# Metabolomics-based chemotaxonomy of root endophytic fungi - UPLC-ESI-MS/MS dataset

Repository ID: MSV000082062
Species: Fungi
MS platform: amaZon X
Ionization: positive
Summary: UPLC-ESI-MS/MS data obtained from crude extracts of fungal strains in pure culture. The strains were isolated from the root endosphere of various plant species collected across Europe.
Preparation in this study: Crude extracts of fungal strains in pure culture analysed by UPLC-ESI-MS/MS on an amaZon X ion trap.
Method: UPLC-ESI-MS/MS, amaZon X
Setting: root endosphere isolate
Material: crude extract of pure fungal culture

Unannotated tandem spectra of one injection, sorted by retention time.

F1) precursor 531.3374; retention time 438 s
261.0193 (78), 277.0991 (67), 279.0388 (84), 281.0124 (112), 283.0107 (112), 289.1154 (131), 295.0952 (108), 296.9772 (413), 304.9880 (97), 306.0794 (81), 307.0460 (131), 323.1108 (145), 325.0208 (113), 337.0022 (92), 341.0620 (69), 363.0466 (240), 439.1517 (79), 449.0310 (70), 457.0121 (95), 467.0618 (155), 468.0701 (112), 469.0152 (125), 471.0762 (148), 477.0567 (108), 485.0190 (490), 486.0386 (229), 487.0144 (360), 488.0988 (78), 495.0687 (739), 496.0655 (335), 503.0226 (76), 504.0273 (98), 512.1906 (248), 512.9992 (999), 514.0443 (422), 515.1088 (230)

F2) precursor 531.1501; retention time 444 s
179.0054 (63), 279.0830 (80), 281.0280 (233), 296.8920 (96), 307.0901 (69), 323.0517 (83), 325.0224 (88), 346.9521 (103), 348.0300 (135), 349.0660 (74), 365.0381 (245), 365.9592 (367), 367.0913 (94), 433.9377 (75), 445.0029 (85), 453.0574 (144), 466.0629 (105), 467.0528 (112), 468.2442 (86), 469.0471 (217), 470.0238 (137), 471.0786 (74), 477.0413 (64), 485.0392 (250), 486.0138 (160), 487.0500 (250), 488.1128 (131), 494.0515 (286), 495.0303 (325), 496.0219 (160), 497.2403 (103), 512.0100 (999), 513.0150 (972), 514.0114 (256), 515.0149 (223), 515.2390 (93)

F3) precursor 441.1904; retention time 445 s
223.1515 (66), 249.1505 (48), 251.1653 (70), 265.1538 (243), 266.1923 (61), 267.1185 (87), 269.1048 (55), 271.1382 (65), 281.0707 (53), 283.1045 (997), 284.1241 (214), 285.1333 (43), 293.1087 (49), 295.1147 (45), 311.2257 (60), 317.2614 (48), 325.2466 (52), 329.1574 (56), 333.1981 (44), 348.1616 (45), 353.1707 (70), 365.1636 (60), 387.2695 (62), 393.2469 (143), 395.2721 (140), 403.2122 (63), 404.1937 (63), 405.2427 (259), 406.2346 (75), 408.0857 (45), 409.1412 (49), 411.2210 (86), 421.2249 (372), 422.2760 (144), 423.2522 (999), 424.2239 (262)

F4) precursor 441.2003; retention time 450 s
173.0668 (34), 185.0996 (38), 221.1836 (32), 253.1612 (36), 265.1202 (70), 267.1389 (70), 269.1390 (35), 281.1073 (33), 283.1303 (999), 284.1182 (215), 285.1334 (86), 293.1780 (43), 295.1380 (74), 301.1592 (38), 305.2112 (34), 307.1646 (32), 311.1682 (56), 321.1374 (107), 323.1801 (52), 327.1700 (33), 336.1837 (37), 341.1616 (52), 355.1854 (116), 363.0928 (37), 365.1559 (49), 393.2080 (76), 403.1926 (91), 405.2608 (165), 406.1960 (31), 407.2147 (38), 411.3814 (36), 421.2577 (319), 422.1093 (59), 423.2327 (807), 424.2117 (176), 425.2682 (149)

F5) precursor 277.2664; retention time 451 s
105.1363 (77), 109.1419 (60), 133.0878 (69), 135.1363 (200), 137.0615 (52), 145.1255 (120), 147.1064 (133), 149.1429 (522), 153.1336 (99), 159.0688 (188), 161.1258 (380), 163.1288 (437), 171.0328 (78), 175.2063 (239), 177.2058 (114), 179.0910 (52), 181.1813 (133), 185.1318 (93), 189.0219 (108), 193.1736 (71), 195.0563 (160), 199.1254 (97), 203.0585 (109), 207.1899 (102), 217.1586 (110), 221.0901 (146), 226.9953 (61), 231.1964 (76), 232.1768 (62), 235.1520 (73), 241.1664 (294), 242.2267 (62), 248.1892 (76), 249.0195 (65), 259.1821 (999), 263.9279 (64)

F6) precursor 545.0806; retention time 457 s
265.0327 (21), 321.0454 (37), 377.0402 (23), 443.0676 (33), 453.0367 (45), 454.0265 (22), 471.0117 (809), 472.0068 (240), 472.9891 (25), 481.0650 (28), 485.0208 (63), 489.0098 (742), 490.0170 (239), 491.0305 (24), 499.0383 (426), 500.0262 (103), 508.9882 (77), 509.9679 (38), 511.0702 (21), 525.0648 (56), 526.0149 (67), 527.0131 (999), 528.0173 (312), 528.9923 (67)

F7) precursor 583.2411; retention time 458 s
425.1109 (21), 529.0896 (73), 530.0535 (31), 547.0480 (395), 548.0415 (147), 564.0642 (33), 565.0478 (999), 566.0678 (287), 567.0068 (58)

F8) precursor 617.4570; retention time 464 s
175.0761 (83), 199.0741 (23), 209.2225 (60), 217.0715 (41), 264.2159 (37), 292.2023 (69), 310.2521 (245), 311.1733 (33), 312.0243 (31), 338.1913 (517), 339.2154 (126), 356.1877 (48), 379.2950 (25), 407.2220 (32), 415.2992 (22), 425.2396 (540), 426.2390 (124), 443.2452 (999), 444.2510 (270), 445.2384 (50), 512.2749 (201), 513.3397 (53), 599.2153 (124), 600.3024 (44)

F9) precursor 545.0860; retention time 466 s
217.0898 (33), 267.0126 (44), 317.1627 (46), 321.0547 (35), 329.0848 (47), 337.0706 (39), 339.0553 (47), 407.0992 (53), 433.0388 (77), 442.9839 (45), 457.0470 (34), 471.0150 (153), 472.0230 (79), 481.0265 (52), 483.0343 (108), 484.9783 (71), 486.0274 (47), 487.0966 (72), 489.0202 (213), 489.9503 (38), 493.0956 (41), 499.0063 (186), 500.0905 (70), 501.0573 (212), 502.0476 (49), 508.1176 (33), 509.0553 (170), 510.1162 (57), 511.0632 (216), 515.0668 (66), 517.0528 (41), 525.0224 (140), 526.0227 (118), 527.0214 (999), 528.0122 (380), 529.0242 (259)

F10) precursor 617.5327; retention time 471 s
175.0975 (124), 199.0777 (59), 209.2035 (57), 264.2789 (105), 268.1452 (30), 292.2106 (46), 310.2238 (238), 338.2185 (632), 338.9156 (34), 339.2021 (76), 407.2696 (48), 408.2035 (26), 411.0018 (30), 415.2126 (47), 425.2586 (491), 426.3203 (68), 443.2306 (999), 444.2278 (225), 512.2489 (173), 513.3140 (30), 539.0244 (22), 555.0806 (27), 556.0204 (23), 581.0634 (23), 581.9493 (25), 597.0874 (33), 597.9415 (78), 599.0261 (166), 599.2178 (108), 600.0640 (78), 600.8848 (48), 601.0360 (24), 601.3560 (22), 602.0887 (39), 605.0409 (50), 610.9282 (24)

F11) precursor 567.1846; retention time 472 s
513.0989 (42), 523.0107 (28), 531.0609 (340), 532.1117 (137), 549.0898 (999), 550.0406 (365), 551.0612 (31)

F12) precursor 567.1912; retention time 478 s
206.0520 (41), 363.0548 (32), 513.0682 (23), 531.0722 (172), 532.0762 (70), 548.1818 (30), 549.0840 (999), 550.0060 (288), 550.9825 (38)

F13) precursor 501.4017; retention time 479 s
217.0370 (50), 266.8712 (21), 277.0985 (35), 282.0016 (21), 293.0551 (71), 294.0398 (38), 295.0179 (88), 309.1350 (22), 311.0369 (25), 317.2184 (33), 321.0009 (22), 363.0328 (21), 364.0939 (21), 405.1812 (22), 439.2015 (44), 441.0086 (32), 455.1059 (71), 457.0860 (50), 459.0788 (29), 465.2056 (138), 466.2422 (45), 467.0164 (79), 473.0471 (161), 474.1030 (39), 482.2270 (174), 483.1549 (999), 484.1764 (375), 484.3497 (40), 485.0439 (125)

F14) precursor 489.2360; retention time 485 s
209.1162 (29), 225.0358 (25), 227.1099 (24), 265.0641 (26), 267.1696 (23), 281.0126 (31), 387.0435 (362), 388.0426 (161), 388.9498 (26), 397.0361 (440), 398.0205 (68), 399.0406 (44), 414.0226 (20), 415.0432 (368), 416.0468 (81), 417.0485 (40), 425.0531 (30), 431.0242 (45), 443.0495 (250), 444.1039 (60), 453.0539 (134), 453.9928 (40), 470.0247 (63), 470.2737 (25), 471.0519 (999), 472.0172 (335), 473.0524 (170)

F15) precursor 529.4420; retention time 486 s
295.0102 (166), 307.0036 (71), 308.9319 (84), 321.0336 (65), 322.0256 (131), 323.0261 (178), 325.0460 (125), 363.0460 (68), 377.0952 (127), 377.9845 (67), 394.9558 (111), 405.0825 (77), 453.0076 (83), 459.0740 (212), 460.0828 (72), 465.0316 (189), 467.0126 (126), 469.0324 (331), 470.0385 (210), 471.0250 (147), 481.8326 (78), 483.0367 (547), 484.0510 (202), 485.0353 (999), 486.0146 (179), 487.0063 (233), 492.9826 (174), 495.0124 (959), 500.9926 (182), 502.0121 (108), 503.0725 (104), 510.0686 (153), 511.0045 (726), 512.0698 (376), 512.9141 (193), 519.1299 (65)

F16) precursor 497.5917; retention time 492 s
263.0764 (46), 265.0649 (92), 275.0389 (43), 276.0860 (185), 281.0860 (146), 291.0118 (58), 293.0765 (683), 309.0819 (183), 334.1001 (42), 371.1699 (678), 372.1456 (128), 374.2133 (41), 383.1003 (40), 410.9727 (69), 419.2640 (44), 424.3360 (37), 425.0476 (35), 433.1259 (38), 435.2036 (43), 437.1046 (39), 439.2265 (38), 440.3764 (33), 452.9971 (231), 455.1213 (40), 457.0179 (180), 461.0724 (59), 463.1195 (62), 467.0775 (48), 467.9240 (43), 471.0414 (133), 472.5229 (40), 478.0271 (61), 478.2755 (54), 479.2383 (265), 480.2915 (98), 481.0234 (999)

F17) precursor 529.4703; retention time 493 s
174.0987 (153), 292.2628 (182), 310.2036 (263), 323.0585 (175), 338.2216 (500), 339.2718 (300), 356.2524 (135), 363.0272 (146), 441.0925 (205), 452.0471 (116), 466.0291 (214), 467.1164 (183), 468.0410 (269), 468.9951 (460), 471.0441 (260), 476.3246 (126), 478.9770 (123), 481.9998 (125), 483.2242 (578), 484.1154 (335), 485.0646 (570), 485.9381 (242), 487.1073 (162), 488.9945 (194), 493.0556 (208), 494.2973 (308), 494.9845 (666), 497.0049 (327), 501.0597 (325), 501.2425 (149), 503.0474 (128), 510.0836 (692), 511.0245 (890), 512.0521 (472), 512.9766 (999), 513.2048 (145)

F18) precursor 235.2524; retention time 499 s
105.1205 (56), 119.1574 (121), 131.1313 (149), 132.1463 (31), 133.1284 (81), 135.1344 (63), 139.1064 (65), 144.1890 (26), 147.1031 (246), 148.1131 (48), 149.0994 (39), 151.1705 (40), 152.0379 (45), 157.1304 (320), 159.1438 (999), 160.1407 (94), 161.0930 (80), 165.1677 (62), 175.1003 (700), 176.1165 (354), 177.0507 (115), 179.1214 (79), 185.0466 (341), 187.1637 (31), 189.0940 (517), 190.0802 (74), 191.1413 (601), 192.0773 (46), 193.0964 (138), 194.1573 (51), 202.0909 (31), 203.1091 (522), 204.0761 (72), 205.1893 (34), 207.0818 (254), 217.0764 (127)

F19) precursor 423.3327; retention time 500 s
185.0676 (55), 210.1717 (118), 225.1183 (54), 237.0730 (95), 241.0381 (67), 243.1026 (66), 263.1570 (71), 265.0738 (96), 267.1188 (130), 281.0468 (112), 283.1450 (60), 293.1324 (81), 307.2017 (98), 317.0627 (68), 323.2917 (126), 325.1115 (90), 335.1564 (155), 336.0851 (98), 337.2084 (68), 339.2331 (61), 347.2563 (90), 352.1620 (98), 353.1624 (111), 363.0932 (101), 366.2136 (57), 367.1020 (56), 369.1080 (139), 377.2256 (124), 387.1658 (172), 393.1935 (68), 394.2816 (84), 395.2158 (150), 404.2475 (207), 405.2254 (999), 406.2068 (359), 407.2694 (94)

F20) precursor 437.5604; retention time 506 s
157.0844 (24), 199.0239 (32), 227.1795 (31), 231.1987 (31), 243.0558 (39), 259.0596 (37), 263.1783 (21), 265.0381 (39), 267.1610 (35), 268.1300 (24), 277.0153 (21), 282.0539 (24), 285.0880 (32), 287.0483 (24), 303.0727 (999), 304.0610 (70), 304.9926 (42), 323.2695 (29), 337.1780 (22), 345.1247 (20), 377.2003 (78), 385.2479 (52), 391.1122 (24), 400.1190 (32), 401.2803 (29), 403.2596 (107), 407.1489 (52), 419.1751 (50), 421.2009 (221)

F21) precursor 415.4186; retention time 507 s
117.1145 (36), 119.1181 (999), 120.1425 (87), 127.0797 (76), 133.0740 (144), 151.0607 (37), 247.0576 (63), 259.0766 (53), 277.0507 (125), 279.0877 (55), 295.0655 (395), 296.0146 (45), 397.1646 (150)

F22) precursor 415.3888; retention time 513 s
117.0853 (36), 119.1145 (999), 120.1238 (84), 127.0452 (80), 133.0985 (135), 134.1776 (20), 145.0509 (27), 151.1113 (52), 247.0206 (53), 251.0652 (24), 259.0594 (66), 259.9595 (21), 277.0627 (129), 279.0345 (71), 295.1031 (295), 296.0349 (61), 333.1415 (26), 369.3376 (25), 397.0953 (148), 398.1615 (41)

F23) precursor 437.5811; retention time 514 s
171.0655 (85), 189.0960 (114), 199.1090 (64), 213.0641 (120), 227.1879 (91), 241.1409 (86), 245.0865 (66), 253.0798 (69), 259.0350 (194), 265.0062 (68), 267.1475 (222), 268.2282 (64), 279.1792 (63), 283.1072 (188), 284.2266 (196), 290.1443 (81), 303.0591 (999), 304.1543 (78), 342.1021 (73), 349.1208 (80), 351.2211 (156), 367.2057 (66), 375.1845 (102), 377.1095 (144), 385.1844 (103), 390.1028 (160), 391.3285 (110), 392.2332 (96), 393.1984 (204), 401.1493 (89), 402.9973 (108), 403.2655 (146), 407.1114 (151), 419.2126 (505), 420.2458 (104), 421.2097 (662)

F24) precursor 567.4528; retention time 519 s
513.0748 (58), 514.0851 (23), 531.0854 (799), 532.0695 (285), 533.0721 (93), 549.0785 (999), 550.0568 (350), 550.8672 (40), 551.1030 (56)

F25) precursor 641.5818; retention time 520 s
224.2754 (23), 288.0806 (103), 289.0362 (22), 306.0293 (77), 336.1997 (24), 423.2604 (52), 480.1343 (24), 492.1944 (42), 524.1921 (21), 536.1699 (27), 597.2349 (328), 598.2313 (102), 599.2443 (24), 623.2170 (999), 624.1909 (383), 625.1290 (118)

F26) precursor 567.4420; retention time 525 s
513.0740 (55), 514.1166 (23), 531.0737 (762), 532.0964 (285), 533.0116 (53), 548.1103 (53), 549.0757 (999), 550.0428 (310), 551.0465 (64)

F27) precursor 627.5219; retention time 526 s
185.1222 (49), 209.2325 (71), 272.0573 (62), 273.0562 (51), 274.1488 (25), 290.0905 (199), 290.9912 (32), 292.0764 (57), 310.2361 (71), 311.2675 (43), 338.2477 (239), 339.2654 (34), 356.2580 (83), 357.0742 (32), 425.2293 (44), 441.2439 (26), 443.2345 (27), 444.2663 (34), 469.2396 (52), 481.2009 (32), 482.2550 (29), 496.1947 (49), 498.2285 (59), 522.2904 (145), 523.2094 (59), 540.2657 (26), 564.2563 (44), 581.2151 (26), 581.5588 (27), 582.2496 (185), 583.2424 (108), 599.3315 (62), 609.2285 (158), 610.2319 (999), 611.1519 (349), 612.1829 (44)

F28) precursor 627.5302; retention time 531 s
185.0624 (60), 203.0413 (21), 209.2035 (48), 226.1837 (23), 227.0494 (22), 265.0746 (28), 272.1165 (75), 273.0815 (58), 290.0850 (162), 291.1081 (42), 292.2470 (33), 310.1135 (29), 328.2098 (21), 338.2053 (226), 339.2960 (46), 356.2232 (79), 425.2808 (100), 469.1422 (21), 481.2094 (45), 482.2898 (24), 496.2555 (25), 497.2514 (28), 498.2922 (31), 522.2758 (99), 523.3071 (40), 566.0998 (22), 581.1544 (22), 582.2169 (192), 583.2094 (83), 599.2696 (26), 600.1553 (33), 608.0856 (33), 609.2791 (113), 610.2269 (999), 611.1727 (400), 612.2834 (65)

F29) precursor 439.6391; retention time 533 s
153.0903 (125), 175.1785 (38), 183.1053 (34), 195.0997 (39), 199.0883 (93), 201.1609 (74), 209.1226 (48), 211.1308 (618), 212.1343 (148), 213.1499 (40), 215.1242 (34), 221.1506 (61), 225.1523 (109), 227.1197 (44), 239.1450 (79), 241.1259 (43), 251.1981 (106), 253.1291 (124), 263.1605 (43), 265.1462 (78), 267.1888 (67), 269.1578 (999), 270.1572 (204), 285.1438 (34), 291.1532 (71), 293.1581 (60), 345.1638 (37), 347.2445 (37), 375.1948 (68), 385.2321 (47), 393.2441 (49), 403.2166 (188), 405.2072 (53), 421.2183 (390), 422.2737 (118), 423.2105 (33)

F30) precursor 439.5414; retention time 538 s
152.9840 (88), 155.0916 (82), 199.0872 (140), 211.1393 (510), 212.1461 (200), 225.0821 (104), 239.1059 (85), 241.1600 (109), 249.1417 (81), 251.1534 (120), 253.1542 (145), 255.1432 (77), 263.1295 (100), 265.1742 (151), 267.1331 (87), 269.1595 (999), 270.2191 (212), 281.0812 (207), 283.1939 (80), 291.1133 (82), 293.1574 (107), 299.1538 (126), 301.2052 (73), 319.1741 (82), 321.0723 (64), 325.1675 (90), 351.2001 (65), 375.2364 (81), 393.2640 (140), 394.2679 (68), 403.2578 (380), 405.2256 (136), 410.2957 (71), 421.2275 (639), 422.3195 (310), 423.2277 (541)

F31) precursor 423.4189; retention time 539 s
197.1218 (165), 207.1402 (877), 209.0501 (167), 213.1422 (194), 225.1815 (192), 249.1081 (235), 251.1342 (277), 253.0979 (185), 261.1974 (142), 263.1306 (195), 265.1018 (355), 267.1412 (263), 269.1886 (255), 279.1927 (271), 281.1874 (499), 283.1793 (362), 293.0882 (291), 307.1683 (207), 309.1788 (311), 310.1417 (184), 311.1976 (883), 312.1152 (206), 321.2133 (185), 323.1699 (165), 325.1590 (381), 335.1660 (225), 349.2339 (221), 353.1791 (151), 363.2654 (227), 380.2733 (142), 387.1750 (181), 393.3031 (205), 404.2929 (227), 405.2298 (999), 406.2469 (326), 407.2363 (713)

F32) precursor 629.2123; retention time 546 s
226.2153 (28), 257.0987 (67), 274.0869 (158), 275.0950 (387), 276.1301 (67), 292.1347 (432), 293.0863 (49), 298.1267 (24), 310.2651 (65), 316.1249 (57), 338.2119 (181), 339.2101 (43), 356.1964 (128), 425.2523 (140), 426.2491 (37), 483.3327 (20), 494.2450 (47), 495.2537 (24), 496.2709 (119), 497.2531 (32), 512.2085 (21), 524.2550 (208), 525.1717 (51), 525.3929 (25), 542.2477 (66), 543.2050 (35), 581.2262 (29), 585.2887 (73), 594.2242 (28), 601.2448 (160), 602.3097 (48), 610.2975 (36), 611.2891 (999), 612.2493 (840), 613.2363 (220), 614.2320 (35)

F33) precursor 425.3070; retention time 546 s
157.1449 (46), 169.1259 (34), 183.1063 (35), 187.1743 (38), 196.1090 (36), 197.1327 (53), 199.0897 (89), 201.1201 (33), 209.1163 (68), 211.1226 (551), 212.1129 (82), 213.1487 (72), 225.1683 (117), 237.1745 (65), 241.0280 (76), 251.1472 (74), 253.1403 (98), 265.1996 (73), 267.2174 (66), 269.1556 (999), 270.1826 (184), 277.0970 (36), 279.2136 (48), 285.1870 (50), 295.1274 (51), 297.1143 (45), 303.1924 (60), 309.1857 (41), 319.1240 (69), 336.9975 (42), 349.2002 (37), 389.2321 (145), 395.1255 (34), 395.4369 (36), 407.2874 (484), 408.2683 (164)

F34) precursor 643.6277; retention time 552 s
226.1824 (24), 288.0706 (115), 289.1013 (32), 306.0818 (114), 338.2377 (45), 356.1984 (23), 425.2068 (39), 443.3329 (40), 482.3403 (23), 494.2868 (35), 598.2401 (26), 599.2944 (315), 600.2261 (102), 601.1877 (33), 625.2336 (999), 626.2218 (372), 627.2643 (97)

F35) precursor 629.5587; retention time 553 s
257.1178 (47), 274.1189 (168), 275.0529 (453), 276.1367 (82), 281.0671 (33), 292.1143 (549), 293.1000 (92), 316.1557 (105), 338.1855 (198), 339.2051 (50), 356.1415 (65), 357.1688 (72), 358.3322 (37), 407.3042 (38), 425.2332 (144), 426.3119 (45), 453.2418 (49), 482.0412 (46), 496.2170 (120), 497.2996 (39), 506.2847 (33), 507.2329 (41), 512.1838 (50), 524.2467 (252), 525.2551 (135), 542.3152 (86), 543.0674 (36), 566.1973 (34), 581.2565 (67), 585.3325 (53), 598.3611 (42), 601.2306 (155), 611.2247 (999), 612.2411 (867), 613.2263 (300), 614.3826 (39)

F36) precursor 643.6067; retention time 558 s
288.0703 (100), 289.1460 (26), 306.0615 (110), 338.3112 (41), 356.1739 (26), 425.2689 (46), 443.3010 (24), 464.2722 (21), 482.1783 (28), 494.3249 (49), 526.2945 (22), 598.2139 (32), 599.2626 (326), 600.2726 (110), 615.2015 (37), 625.2260 (999), 626.2329 (426), 627.2443 (109)

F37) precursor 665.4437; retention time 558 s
197.1508 (34), 310.0947 (22), 328.1021 (138), 335.1394 (59), 360.2321 (124), 361.1679 (40), 437.2099 (74), 443.1448 (100), 491.1292 (23), 504.2392 (102), 505.3107 (24), 516.2417 (245), 517.2240 (84), 518.2728 (25), 520.2570 (20), 534.2311 (999), 535.2449 (259), 536.2343 (52), 548.1518 (37), 560.1698 (159), 561.1791 (33), 621.2211 (260), 622.2307 (92), 637.1679 (32), 645.9805 (211), 647.1609 (147), 648.2194 (40)

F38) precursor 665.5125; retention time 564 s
197.0612 (43), 284.1431 (32), 328.0799 (119), 335.0452 (62), 353.1797 (22), 360.2102 (129), 361.2399 (41), 437.2457 (60), 443.2181 (110), 461.1518 (28), 491.1887 (35), 504.2469 (112), 505.2616 (56), 516.2768 (251), 517.3220 (129), 534.2542 (999), 535.2589 (382), 536.2756 (59), 548.1031 (62), 551.2709 (26), 560.2102 (175), 561.2340 (48), 607.3068 (47), 608.3065 (46), 619.9709 (22), 621.2524 (220), 622.2025 (69), 635.2691 (23), 637.2443 (33), 638.2337 (33), 644.9940 (213), 645.9919 (244), 647.1664 (199), 648.0044 (50), 648.3055 (39), 663.2698 (37)

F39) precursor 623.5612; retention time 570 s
197.9280 (56), 256.0063 (73), 279.1089 (109), 295.1599 (62), 328.1523 (66), 369.1375 (708), 370.0969 (211), 405.1229 (74), 416.0135 (85), 423.1427 (999), 424.1598 (378), 425.2820 (62), 434.1161 (78), 441.2035 (336), 442.1404 (63), 466.2719 (54), 477.1677 (608), 478.2347 (153), 495.1396 (433), 496.2267 (170), 507.3008 (75), 528.9594 (66), 534.1963 (85), 535.1622 (81), 551.1646 (582), 552.1858 (262), 569.1689 (958), 570.1664 (308), 574.1198 (73), 577.2324 (58), 583.0747 (56), 586.9597 (65), 604.2927 (142), 604.8596 (67), 605.1754 (142), 607.4240 (170)

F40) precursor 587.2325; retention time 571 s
292.9280 (164), 309.0217 (129), 319.0244 (228), 320.0565 (504), 353.0193 (138), 381.0451 (151), 437.0404 (134), 453.0796 (165), 455.0295 (138), 463.0536 (148), 465.0342 (239), 473.1588 (178), 481.0564 (688), 482.0540 (327), 484.9882 (140), 490.9670 (129), 491.9817 (152), 497.0735 (307), 499.0064 (849), 500.0288 (276), 509.0370 (999), 510.0392 (273), 513.0515 (435), 527.0150 (800), 528.0710 (466), 536.9990 (290), 537.9749 (138), 541.0126 (585), 542.0541 (281), 542.9852 (334), 554.9812 (445), 559.0686 (357), 560.0121 (197), 568.2256 (238), 568.9786 (381), 570.1047 (186)
